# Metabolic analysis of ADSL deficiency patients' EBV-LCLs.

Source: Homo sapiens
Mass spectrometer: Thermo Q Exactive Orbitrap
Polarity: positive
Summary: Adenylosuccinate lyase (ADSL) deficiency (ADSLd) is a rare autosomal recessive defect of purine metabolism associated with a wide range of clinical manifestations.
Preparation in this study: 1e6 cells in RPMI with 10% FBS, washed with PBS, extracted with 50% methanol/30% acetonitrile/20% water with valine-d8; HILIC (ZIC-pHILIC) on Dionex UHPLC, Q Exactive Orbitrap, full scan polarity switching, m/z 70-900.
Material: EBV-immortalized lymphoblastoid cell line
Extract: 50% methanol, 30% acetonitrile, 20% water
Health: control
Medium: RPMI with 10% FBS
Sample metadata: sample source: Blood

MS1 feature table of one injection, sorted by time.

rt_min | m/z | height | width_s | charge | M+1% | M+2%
12.49 | 154.044 | 7.9e4 | 19 | - | - | -
12.51 | 706.369 | 9.3e5 | 23 | - | - | -
12.51 | 706.512 | 6.7e5 | 21 | - | - | -
12.51 | 766.854 | 3.7e5 | 15 | - | - | -
12.51 | 589.044 | 3.6e5 | 11 | - | - | -
12.51 | 706.655 | 3.4e5 | 24 | - | - | -
12.51 | 104.097 | 3.1e5 | 9 | - | - | -
12.51 | 665.039 | 2.3e5 | 10 | - | - | -
12.51 | 104.079 | 2.0e5 | 14 | - | - | -
12.51 | 720.080 | 1.9e5 | 14 | - | - | -
12.51 | 273.037 | 1.9e5 | 10 | - | - | -
12.51 | 630.321 | 1.9e5 | 16 | - | - | -
12.51 | 719.936 | 1.7e5 | 19 | - | - | -
12.51 | 720.508 | 9.4e4 | 13 | - | - | -
12.51 | 630.069 | 9.2e4 | 11 | - | - | -
12.51 | 426.991 | 8.9e4 | 8 | - | - | -
12.53 | 767.161 | 1.4e5 | 15 | - | - | -
12.55 | 617.697 | 6.9e5 | 19 | - | - | -
12.55 | 618.449 | 5.6e5 | 23 | - | - | -
12.55 | 766.469 | 2.6e5 | 20 | - | - | -
12.55 | 712.294 | 2.2e5 | 10 | - | - | -
12.55 | 824.095 | 2.0e5 | 20 | - | - | -
12.55 | 823.261 | 1.3e5 | 15 | - | - | -
12.55 | 719.149 | 1.2e5 | 15 | - | - | -
12.55 | 549.622 | 1.1e5 | 11 | - | - | -
12.55 | 839.758 | 9.0e4 | 14 | - | - | -
12.57 | 291.130 | 6.5e5 | 8 | - | - | -
12.57 | 823.428 | 2.2e5 | 20 | 2 | 112 | -
12.57 | 620.198 | 1.5e5 | 14 | - | - | -
12.57 | 838.839 | 1.1e5 | 8 | - | - | -
12.57 | 549.510 | 9.7e4 | 13 | - | - | -
12.57 | 225.148 | 8.3e4 | 14 | - | - | -
12.59 | 619.822 | 2.2e5 | 11 | - | - | -
12.59 | 212.106 | 1.4e5 | 10 | - | - | -
12.62 | 134.045 | 1.6e5 | 44 | - | - | -
12.64 | 823.595 | 3.1e5 | 25 | 3 | 79 | -
12.64 | 766.547 | 2.3e5 | 6 | - | - | -
12.64 | 712.436 | 1.2e5 | 13 | - | - | -
12.64 | 186.016 | 9.8e4 | 9 | - | - | -
12.66 | 767.008 | 3.1e5 | 8 | - | - | -
